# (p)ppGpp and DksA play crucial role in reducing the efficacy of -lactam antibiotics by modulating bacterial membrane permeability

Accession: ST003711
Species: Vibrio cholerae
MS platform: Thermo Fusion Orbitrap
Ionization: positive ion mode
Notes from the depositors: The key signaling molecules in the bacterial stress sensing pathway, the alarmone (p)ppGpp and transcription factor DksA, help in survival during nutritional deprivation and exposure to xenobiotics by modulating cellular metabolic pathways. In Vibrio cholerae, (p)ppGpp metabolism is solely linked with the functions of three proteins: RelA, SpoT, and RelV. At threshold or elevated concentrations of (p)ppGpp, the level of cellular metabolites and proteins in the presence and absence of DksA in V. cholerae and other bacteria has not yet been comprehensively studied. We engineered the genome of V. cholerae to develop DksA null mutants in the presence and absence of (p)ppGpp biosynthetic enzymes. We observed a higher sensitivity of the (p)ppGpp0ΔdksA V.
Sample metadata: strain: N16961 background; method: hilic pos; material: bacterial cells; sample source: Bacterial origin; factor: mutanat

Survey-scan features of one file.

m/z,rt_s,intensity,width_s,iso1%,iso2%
635.9775,436,2.6e4,12,-,-
532.4628,436,2.6e4,17,-,-
328.9361,436,2.5e4,14,-,-
608.9356,436,2.5e4,9,-,-
574.9455,436,2.2e4,14,-,-
594.9757,436,2.2e4,12,-,-
831.4541,436,2.2e4,10,-,-
482.9428,436,2.0e4,9,-,-
838.4624,438,6.9e4,12,-,-
797.4608,438,6.8e4,17,-,-
960.9653,438,6.7e4,17,59,-
555.9676,438,6.4e4,19,46,-
842.9356,438,5.5e4,12,-,-
879.4635,438,4.9e4,17,-,-
567.9488,438,4.9e4,10,-,-
543.9417,438,4.5e4,16,-,-
268.7400,438,4.2e4,17,-,-
410.9570,438,4.1e4,21,-,-
737.4705,438,3.9e4,17,-,-
819.4736,438,3.5e4,17,-,-
850.4425,438,3.2e4,17,-,-
758.9816,438,3.1e4,10,-,-
555.0000,438,2.9e4,19,-,-
598.9905,438,2.9e4,21,-,-
322.9703,438,2.9e4,17,-,-
186.8457,438,2.7e4,16,-,-
434.9842,438,2.1e4,10,-,-
240.9672,440,6.6e4,23,-,-
900.9759,440,6.5e4,17,-,-
269.0539,440,6.2e4,19,-,-
404.9731,440,4.3e4,17,-,-
982.9796,440,3.8e4,16,-,-
492.9599,440,3.8e4,19,-,-
690.9539,440,3.8e4,16,-,-
568.9794,440,3.5e4,16,-,-
105.0057,440,3.2e4,23,-,-
684.4883,441,6.6e4,16,-,-
868.9866,441,6.0e4,17,-,-
920.4655,441,3.6e4,17,-,-
502.9714,441,3.4e4,21,-,-
801.9774,441,3.0e4,12,-,-
860.4752,441,2.6e4,14,-,-
573.4646,441,2.5e4,17,81,-
676.9783,441,2.3e4,7,-,-
580.9728,443,5.8e4,17,-,-
376.9668,443,4.9e4,21,-,-
467.1022,443,4.8e4,23,-,-
268.9576,443,4.6e4,16,-,-
268.9473,443,3.3e4,14,-,-
631.5065,445,6.6e4,9,-,-
268.9439,445,6.1e4,19,-,-
672.5080,445,6.0e4,12,-,-
637.9712,445,5.3e4,17,-,-
941.9766,445,4.9e4,16,-,-
719.9741,445,4.8e4,17,-,-
949.4862,445,4.6e4,16,-,-
778.4720,445,4.4e4,16,-,-
186.9640,445,3.6e4,21,-,-
486.9768,445,3.4e4,17,-,-
268.9516,445,3.0e4,14,-,-
104.9792,445,3.0e4,21,-,-
520.4821,446,6.9e4,17,-,-
929.9960,446,6.8e4,14,65,-
662.9766,446,6.3e4,17,-,-
754.5110,446,6.1e4,12,-,-
970.9971,446,5.3e4,12,-,-
349.2608,446,5.1e4,10,-,-
352.7558,446,5.1e4,9,-,-
187.6768,446,5.1e4,10,-,-
186.3178,446,5.0e4,10,-,-
836.5142,446,5.0e4,9,-,-
255.1568,446,4.9e4,26,-,-
430.6208,446,4.7e4,12,-,-
877.5158,446,4.6e4,9,-,-
435.4087,446,4.5e4,12,-,-
625.9889,446,4.4e4,12,-,-
959.0178,446,3.9e4,10,-,-
104.7071,446,3.4e4,16,-,-
187.0189,446,3.2e4,19,-,-
717.9808,446,2.9e4,12,-,-
187.0244,446,2.9e4,19,-,-
105.0023,446,2.8e4,14,-,-
185.1149,446,2.1e4,12,-,-
540.9733,448,6.9e4,21,-,-
617.4800,448,5.9e4,7,-,-
862.9875,448,5.2e4,5,-,-
517.9904,448,5.1e4,21,-,-
769.0029,448,4.5e4,9,-,-
740.4842,448,4.2e4,7,-,-
810.0054,448,4.2e4,7,-,-
576.9780,448,3.3e4,10,-,-
771.9656,448,3.0e4,19,-,-
853.9685,448,2.8e4,17,-,-
468.1021,448,1.9e4,16,-,-
204.9674,450,6.6e4,9,-,-
382.9494,450,4.9e4,7,-,-
516.9666,450,3.9e4,7,-,-
246.9331,450,2.1e4,5,-,-
202.9434,452,4.4e4,7,-,-
348.9261,452,4.3e4,5,-,-
218.9433,453,6.9e4,12,-,-
292.8764,453,6.4e4,7,-,-
226.9046,453,4.8e4,7,-,-
340.8822,453,4.7e4,5,-,-
215.1254,453,4.7e4,37,-,-
402.8825,453,3.5e4,5,-,-
296.9182,453,3.3e4,5,-,-
146.9256,453,3.2e4,14,-,-
438.8592,453,2.3e4,7,-,-
398.8408,453,2.2e4,5,-,-
186.9120,453,2.1e4,11,-,-
294.8736,453,1.9e4,7,-,-
226.9305,453,1.9e4,7,-,-
252.9284,453,1.9e4,5,-,-
376.8588,453,1.8e4,5,-,-
228.9017,453,1.8e4,7,-,-
380.9006,453,1.6e4,5,-,-
270.8944,453,1.1e4,5,-,-
220.9414,453,9.8e3,14,-,-
208.9386,453,9.3e3,5,-,-
184.9200,455,6.8e4,12,-,-
78.9558,455,6.0e4,23,-,-
136.9402,455,5.7e4,57,-,-
290.8843,455,5.7e4,9,-,-
308.8504,455,4.1e4,12,-,-
242.8786,455,3.6e4,14,-,-
334.8741,455,3.3e4,9,-,-
180.9784,455,1.6e4,35,-,-
392.8328,455,1.5e4,9,-,-
350.8480,455,1.4e4,14,-,-
414.8147,455,1.2e4,9,-,-
366.8089,455,1.2e4,12,-,-
284.8633,455,1.2e4,11,-,-
244.8708,455,1.1e4,12,-,-
622.7981,455,1.1e4,7,-,-
538.8157,455,1.1e4,7,-,-
390.8536,455,1.1e4,9,-,-
138.9384,455,9.6e3,18,-,-
244.8758,455,9.6e3,18,-,-
268.9024,455,9.5e3,7,-,-
554.7896,455,8.6e3,16,-,-
186.9182,455,6.8e3,7,-,-
576.7714,455,6.3e3,12,-,-
277.2649,457,1.6e4,9,-,-
282.8970,457,1.4e4,18,-,-
302.8344,457,1.0e4,18,-,-
372.8300,457,1.0e4,14,-,-
364.8169,457,9.3e3,14,-,-
286.8685,457,7.6e3,19,-,-
197.0008,457,7.6e3,25,-,-
512.7918,457,7.6e3,12,-,-
490.8100,457,7.0e3,11,-,-
580.8133,457,6.9e3,9,-,-
496.8308,457,6.6e3,16,-,-
660.7537,457,6.5e3,7,-,-
350.8350,457,5.9e3,11,-,-
199.1917,457,5.8e3,41,-,-
344.8271,457,5.5e3,11,-,-
131.1180,459,2.6e4,60,-,-
274.2741,459,1.3e4,66,-,-
154.1339,459,1.0e4,9,-,-
318.8033,459,8.1e3,27,-,-
408.8067,459,7.3e3,18,-,-
268.8639,459,7.1e3,14,-,-
558.8313,459,6.9e3,16,-,-
638.7717,459,6.5e3,14,-,-
360.9779,459,6.4e3,105,-,-
406.8276,459,6.2e3,18,-,-
432.8512,459,5.2e3,14,-,-
344.2657,461,3.8e4,58,19,-
266.8657,461,3.4e4,25,-,-
415.2116,461,3.2e4,175,27,-
324.8244,461,2.6e4,25,-,-
399.1447,461,1.7e4,18,-,-
306.8583,461,1.6e4,16,-,-
202.8860,461,1.5e4,23,-,-
348.8688,461,1.1e4,23,-,-
155.9743,461,1.0e4,11,-,-
430.7888,461,9.3e3,16,-,-
127.1231,461,8.7e3,32,-,-
138.0663,461,8.5e3,60,-,-
203.0811,461,8.4e3,9,-,-
262.8418,461,7.1e3,25,-,-
532.8076,461,7.0e3,16,-,-
320.8005,461,5.9e3,28,-,-
612.7481,461,5.9e3,11,-,-
216.1707,461,4.9e3,55,-,-
300.8372,462,1.7e4,21,-,-
316.8112,462,1.5e4,35,-,-
218.9174,462,1.4e4,21,-,-
470.8071,462,9.5e3,16,-,-
238.8626,462,7.7e3,43,-,-
98.9190,462,7.7e3,106,-,-
398.7569,462,7.6e3,32,-,-
384.7803,462,7.4e3,21,-,-
528.7658,462,5.9e3,18,-,-
654.7464,462,5.7e3,11,-,-
169.0374,462,4.7e3,57,-,-
422.7756,462,4.5e3,14,-,-
262.9071,462,4.5e3,11,-,-
388.8041,462,4.4e3,11,-,-
393.2861,464,4.9e4,335,-,-
180.9040,464,2.4e4,50,-,-
200.8939,464,2.3e4,37,-,-
258.8525,464,2.3e4,35,-,-
340.7984,464,1.5e4,43,-,-
260.8447,464,1.4e4,19,-,-
326.8217,464,1.2e4,25,-,-
318.8085,464,9.8e3,28,-,-
382.7828,464,9.7e3,23,-,-
366.8221,464,7.8e3,28,-,-
301.1161,464,7.8e3,25,-,-
196.1808,464,7.6e3,12,-,-
486.7812,464,6.7e3,27,-,-
302.8424,464,5.6e3,39,-,-
424.7806,464,5.5e3,35,-,-
289.1412,464,5.4e3,74,-,-
220.9145,464,4.7e3,19,-,-
433.2416,466,1.1e4,177,-,-
111.0554,466,9.1e3,58,-,-
260.8499,466,7.7e3,32,-,-
386.8248,466,6.2e3,21,-,-
322.8322,466,6.0e3,32,-,-
263.2491,466,5.8e3,25,-,-
196.8700,466,5.7e3,23,-,-
570.7635,466,5.5e3,21,-,-
630.7195,466,5.2e3,19,-,-
306.2721,466,4.6e3,37,-,-
300.8631,468,1.2e4,28,-,-
328.8663,468,6.7e3,25,-,-
356.8295,468,6.5e3,37,-,-
444.7835,468,6.1e3,18,-,-
360.8010,468,5.5e3,16,-,-
544.7398,468,5.4e3,25,-,-
358.8216,468,5.4e3,25,-,-
103.0755,469,5.2e4,34,-,-
336.7745,469,9.7e3,28,-,-
334.7773,469,8.4e3,28,-,-
194.8729,469,7.3e3,23,-,-
195.1226,469,6.4e3,18,-,-
458.7128,469,5.3e3,16,-,-
460.7573,469,5.3e3,19,-,-
560.7137,469,5.0e3,39,-,-
380.7908,469,4.7e3,18,-,-
546.7369,469,4.7e3,14,-,-
141.1387,471,2.5e4,12,-,-
332.7851,471,1.1e4,50,-,-
278.8158,471,9.6e3,41,-,-
316.8370,471,8.4e3,48,-,-
276.2533,471,6.5e3,23,-,-
364.8428,471,6.0e3,30,-,-
296.3061,471,5.7e3,55,-,-
456.7152,471,4.6e3,16,-,-
462.7548,471,4.5e3,27,-,-
282.8396,473,1.8e4,51,-,-
400.7544,473,6.6e3,41,-,-
270.8027,473,6.2e3,46,-,-
376.7749,473,5.3e3,39,-,-
416.7284,473,5.3e3,39,-,-
564.7557,473,5.1e3,35,-,-
436.7310,473,4.8e3,35,-,-
136.0618,475,4.0e4,484,-,-
162.8995,475,2.0e4,115,-,-
156.0768,475,1.2e4,78,-,-
211.1917,475,1.1e4,78,-,-
376.2596,475,9.5e3,57,-,-
234.8913,475,7.1e3,51,-,-
315.2122,475,5.3e3,73,-,-
482.4053,475,4.4e3,23,102,-
203.2230,476,2.5e4,596,-,-
215.2231,476,1.5e4,58,-,-
152.0918,476,1.4e4,9,-,-
276.8187,476,1.4e4,43,-,-
414.7309,476,6.4e3,35,-,-
139.0754,476,5.9e3,57,-,-
212.8440,476,5.1e3,39,-,-
227.2231,476,4.6e3,48,-,-
96.9219,478,1.9e4,115,-,-
218.8600,478,1.2e4,46,-,-
74.0602,478,1.2e4,237,-,-
334.7825,478,8.1e3,43,-,-
268.8055,478,6.1e3,35,-,-
586.7376,478,4.8e3,37,-,-
199.1805,480,2.4e4,32,-,-
352.7485,480,1.0e4,35,-,-
342.7959,480,7.5e3,35,-,-
356.7722,482,1.0e4,48,-,-
318.8164,482,6.0e3,53,-,-
98.0714,482,4.9e3,19,-,-
372.3191,482,4.8e3,34,-,-
478.7288,482,4.7e3,28,-,-
158.0965,482,4.6e3,76,-,-
196.8779,484,2.3e4,122,-,-
103.1231,484,1.8e4,138,-,-
274.8265,484,1.7e4,57,-,-
286.7767,484,7.2e3,115,-,-
137.0459,484,6.1e3,136,-,-
354.7458,484,6.0e3,37,-,-
576.6877,484,5.1e3,34,-,-
312.7952,484,4.8e3,41,-,-
358.9801,485,1.3e4,158,-,-
195.1224,485,5.6e3,16,-,-
476.7312,485,5.0e3,34,-,-
344.7352,485,4.9e3,25,-,-
376.7932,485,4.6e3,23,-,-
276.2534,487,8.7e3,25,-,-
289.2375,487,7.4e3,193,-,-
75.0554,487,5.1e3,83,-,-
536.6874,487,4.8e3,18,-,-
350.7512,489,1.0e4,44,-,-
99.1169,489,8.5e3,28,-,-
484.2543,489,8.1e3,37,-,-
90.0551,489,8.0e3,175,-,-
133.1336,489,7.5e3,39,-,-
358.7698,489,6.6e3,48,-,-
554.7055,489,5.1e3,19,-,-
538.7319,489,4.9e3,27,-,-
510.6636,489,4.6e3,28,-,-
432.2382,491,3.9e4,218,-,-
158.9220,491,1.3e4,92,-,-
294.7899,491,9.4e3,78,-,-
366.7251,491,9.4e3,34,-,-
263.2492,491,6.9e3,14,-,-
297.0583,491,6.7e3,90,-,-
502.7549,491,5.2e3,32,-,-
288.7738,491,4.5e3,16,-,-
198.8760,491,4.5e3,43,-,-
348.7591,492,8.6e3,48,-,-
350.7566,492,7.0e3,27,-,-
552.6613,492,6.1e3,39,-,-
284.8378,492,5.2e3,41,-,-
292.7926,494,1.6e4,46,-,-
175.1329,494,8.9e3,89,-,-
390.7696,494,6.8e3,64,-,-
392.7669,494,4.4e3,32,-,-
161.1285,496,2.8e4,9,-,-
86.0966,496,1.7e4,158,-,-
210.8469,496,6.0e3,19,-,-
155.1431,496,5.4e3,41,-,-
392.7489,496,5.4e3,142,-,-
104.0788,496,5.2e3,152,-,-
270.8105,498,8.6e3,170,-,-
195.1227,498,8.5e3,25,-,-
144.1020,498,7.9e3,14,-,-
144.1384,498,5.1e3,39,-,-
241.2162,498,4.9e3,50,-,-
368.7225,500,9.5e3,133,-,-
254.8365,500,9.1e3,53,-,-
263.2491,500,6.7e3,35,-,-
116.0529,500,5.2e3,76,-,-
364.7330,500,5.0e3,28,-,-
83.0605,501,6.6e3,108,-,-
330.7664,501,5.9e3,39,-,-
468.6790,501,5.6e3,159,-,-
306.2640,501,5.1e3,85,-,-
370.7199,501,5.0e3,51,-,-
116.0707,503,1.4e4,39,-,-
133.0972,503,1.1e4,14,-,-
328.7692,503,7.4e3,113,-,-
392.2878,505,5.0e3,25,-,-
145.1336,507,1.6e4,23,-,-
73.0843,507,1.1e4,115,-,-
128.1071,507,8.9e3,27,-,-
284.7794,507,7.4e3,53,-,-
276.8239,507,6.6e3,64,-,-
466.1405,507,4.8e3,41,-,-
306.2720,507,4.6e3,85,-,-
263.0171,508,4.5e3,11,-,-
280.9833,510,1.7e4,11,-,-
207.0506,510,1.5e4,12,-,-
265.0092,510,9.4e3,12,-,-
191.0767,510,8.6e3,12,-,-
356.9131,510,7.2e3,11,-,-
112.0758,510,4.9e3,96,-,-
102.0915,512,5.7e4,16,-,-
84.0809,512,4.0e4,18,-,-
128.0707,512,2.0e4,14,-,-
99.0918,512,2.0e4,16,-,-
117.1023,512,1.4e4,96,-,-
100.0758,512,1.1e4,55,-,-
354.9158,512,9.3e3,12,-,-
296.9572,512,9.2e3,12,-,-
129.1023,512,8.8e3,11,-,-
282.9807,512,6.1e3,12,-,-
340.9392,512,5.8e3,11,-,-
336.9494,512,5.4e3,11,-,-
191.1390,514,1.5e4,12,-,-
115.0867,514,8.0e3,51,-,-
189.1598,514,6.9e3,12,-,-
85.0649,514,5.3e3,11,-,-
265.2073,514,5.1e3,30,-,-
213.0748,515,2.8e4,12,-,-
394.2895,515,1.2e4,214,-,-
176.1160,515,6.9e3,11,-,-
219.0829,515,4.8e3,7,-,-
112.0870,517,4.1e4,12,-,-
70.0653,517,2.8e4,16,-,-
129.1136,517,1.7e4,12,-,-
145.1085,517,1.6e4,14,-,-
146.0925,517,1.6e4,16,-,-
